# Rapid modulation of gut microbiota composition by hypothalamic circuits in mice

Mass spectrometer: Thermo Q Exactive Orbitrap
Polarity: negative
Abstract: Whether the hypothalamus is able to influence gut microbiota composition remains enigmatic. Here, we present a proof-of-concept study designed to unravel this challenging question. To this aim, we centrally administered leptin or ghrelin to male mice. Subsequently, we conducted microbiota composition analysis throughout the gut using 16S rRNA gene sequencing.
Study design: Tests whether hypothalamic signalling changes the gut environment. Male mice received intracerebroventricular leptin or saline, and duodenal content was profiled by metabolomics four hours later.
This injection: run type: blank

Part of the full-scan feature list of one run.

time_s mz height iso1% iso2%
1830 295.8202 2.8e4 - -
1830 338.8132 2.7e4 - -
1830 137.9680 2.4e4 - -
1830 119.0264 2.3e4 - -
1830 112.9553 2.2e4 - -
1830 145.9247 2.1e4 - -
1830 174.9788 1.8e4 - -
1830 151.0524 1.7e4 - -
1834 151.9999 5.1e4 - -
1834 91.9909 5.0e4 - -
1834 226.9967 2.8e4 - -
1834 229.9375 2.6e4 - -
1834 87.0036 2.4e4 - -
1834 219.8459 2.3e4 - -
1834 147.0212 2.3e4 - -
1834 213.9381 2.1e4 - -
1834 187.9348 2.0e4 - -
1834 126.9817 1.8e4 - -
1837 228.9016 3.5e4 - -
1837 197.0230 3.0e4 - -
1840 112.8973 3.5e4 - -
1840 121.0420 2.6e4 - -
1840 99.0095 2.6e4 - -
1840 86.9973 2.6e4 - -
1840 203.0569 2.5e4 - -
1840 185.0573 2.4e4 - -
1843 227.0932 2.8e4 - -
1843 124.9563 2.7e4 - -
1843 176.8441 2.2e4 - -
1843 173.0098 2.1e4 - -
1846 253.8350 2.8e4 - -
1846 180.0344 2.7e4 - -
1846 187.0623 2.5e4 - -
1846 156.0676 2.3e4 - -
1846 151.0413 2.2e4 - -
1846 254.0152 1.7e4 - -
1850 183.0006 1.4e5 - -
1850 266.1508 3.2e4 - -
1850 84.0288 3.0e4 - -
1850 115.0413 2.5e4 - -
1850 142.9829 2.1e4 - -
1850 160.0627 2.0e4 - -
1853 183.0052 1.4e5 - -
1853 229.0878 3.8e4 - -
1853 201.0777 3.4e4 - -
1853 177.9139 3.2e4 - -
1853 109.0169 2.6e4 - -
1853 74.9403 2.3e4 - -
1856 195.9770 3.3e4 - -
1856 193.0876 2.6e4 - -
1856 247.9889 2.6e4 - -
1856 172.0986 2.0e4 - -
1859 150.0019 4.8e4 - -
1859 91.0183 2.6e4 - -
1859 73.0296 2.5e4 - -
1859 183.0099 2.4e4 - -
1859 82.0301 2.1e4 - -
1863 229.0131 4.9e4 - -
1863 221.0015 3.3e4 - -
1863 191.1084 2.6e4 - -
1866 228.9793 7.4e4 - -
1866 137.0004 7.0e4 - -
1866 134.0506 2.4e4 - -
1866 263.8911 2.3e4 - -
1866 195.0519 2.3e4 - -
1866 117.9300 2.3e4 - -
1866 780.2832 1.9e4 - -
1866 113.0257 1.9e4 - -
1869 140.0114 6.7e4 - -
1869 183.0103 2.7e4 - -
1869 112.0054 2.6e4 - -
1869 146.9477 2.2e4 - -
1872 84.0207 3.7e4 - -
1872 94.0166 3.5e4 - -
1872 175.0620 3.2e4 - -
1872 224.0417 2.6e4 - -
1872 187.0265 2.5e4 - -
1872 90.9859 2.5e4 - -
1872 97.0052 1.9e4 - -
1876 183.0187 2.9e4 - -
1876 331.9192 2.4e4 - -
1876 347.8611 2.3e4 - -
1876 145.9249 2.2e4 - -
1876 141.8691 1.8e4 - -
1879 183.0576 3.9e4 - -
1879 120.9292 2.5e4 - -
1879 252.9418 2.3e4 - -
1879 132.9895 1.8e4 - -
1879 176.8441 1.8e4 - -
1882 182.9242 7.3e4 - -
1882 112.9822 4.9e4 - -
1882 121.0420 1.8e4 - -
1885 146.9733 6.6e4 - -
1885 193.9795 2.7e4 - -
1885 179.0217 2.7e4 - -
1885 147.0154 1.9e4 - -
1885 62.0016 1.9e4 - -
1885 289.0678 1.9e4 - -
1885 338.8132 1.9e4 - -
1889 143.0362 3.5e4 - -
1889 298.1564 2.8e4 - -
1889 87.0035 2.6e4 - -
1889 185.0573 2.3e4 - -
1889 177.0425 1.9e4 - -
1889 156.0322 1.4e4 - -
1892 140.0109 4.3e4 - -
1892 246.9272 2.2e4 - -
1892 167.9963 2.0e4 - -
1895 91.0275 1.5e5 - -
1895 61.9861 7.0e4 - -
1895 90.9872 3.2e4 - -
1895 158.0580 2.8e4 - -
1895 194.9897 2.5e4 - -
1895 453.2851 1.9e4 - -
1898 145.0631 4.3e4 - -
1898 229.0852 3.5e4 - -
1898 91.9908 3.1e4 - -
1898 329.9231 2.7e4 - -
1898 267.0207 2.4e4 - -
1898 189.0780 2.3e4 - -
1898 210.8432 2.3e4 - -
1898 169.0154 2.2e4 - -
1898 164.0001 1.7e4 - -
1898 147.0577 1.6e4 - -
1902 140.9874 8.0e4 - -
1902 450.2860 2.7e4 - -
1902 166.8340 2.4e4 - -
1902 222.9029 2.2e4 - -
1902 112.9559 2.1e4 - -
1902 123.9356 1.9e4 - -
1902 316.9101 1.6e4 - -
1905 229.9376 3.6e4 - -
1905 145.0162 2.1e4 - -
1905 82.0301 1.9e4 - -
1908 135.8960 2.1e4 - -
1911 142.0157 2.8e4 - -
1911 86.9973 2.3e4 - -
1914 213.9115 3.3e4 - -
1914 168.0314 2.5e4 - -
1914 363.8347 2.3e4 - -
1914 137.9680 2.2e4 - -
1914 132.9861 2.1e4 - -
1914 161.8769 2.0e4 - -
1918 216.8809 4.0e4 - -
1918 262.9372 2.9e4 - -
1918 74.9403 2.5e4 - -
1921 90.9805 1.3e5 - -
1921 112.9828 5.9e4 - -
1921 228.8998 3.2e4 - -
1921 209.0673 2.2e4 - -
1921 172.0988 2.0e4 - -
1921 358.9378 1.5e4 - -
1924 176.9621 2.2e4 - -
1924 322.8388 1.8e4 - -
1927 61.9905 2.7e4 - -
1927 128.9955 2.1e4 - -
1931 141.8690 2.2e4 - -
1934 112.9915 5.9e4 - -
1934 201.8023 2.2e4 - -
1937 156.0675 2.2e4 - -
1937 176.8440 2.1e4 - -
1937 115.0413 1.7e4 - -
1940 228.9793 8.2e4 - -
1940 183.0577 5.4e4 - -
1940 157.8732 3.4e4 - -
1940 266.1508 2.9e4 - -
1940 175.0620 2.3e4 - -
1940 450.2862 2.2e4 - -
1940 295.2281 2.2e4 - -
1940 151.0412 2.0e4 - -
1940 179.0575 1.7e4 - -
1943 316.9110 2.4e4 - -
1943 205.0373 2.1e4 - -
1943 193.0876 2.0e4 - -
1947 117.9300 2.7e4 - -
1947 195.0520 2.4e4 - -
1947 146.9197 1.9e4 - -
1947 98.0257 1.6e4 - -
1950 137.0003 6.0e4 - -
1950 119.9871 2.9e4 - -
1950 91.0215 2.3e4 - -
1950 160.0170 2.3e4 - -
1950 122.0372 2.0e4 - -
1950 203.0360 1.9e4 - -
1953 162.8437 2.1e4 - -
1953 128.9305 2.0e4 - -
1957 90.0103 2.7e4 - -
1957 112.9558 2.0e4 - -
1960 169.0881 1.6e4 - -
1963 137.0004 5.2e4 - -
1963 137.9679 1.9e4 - -
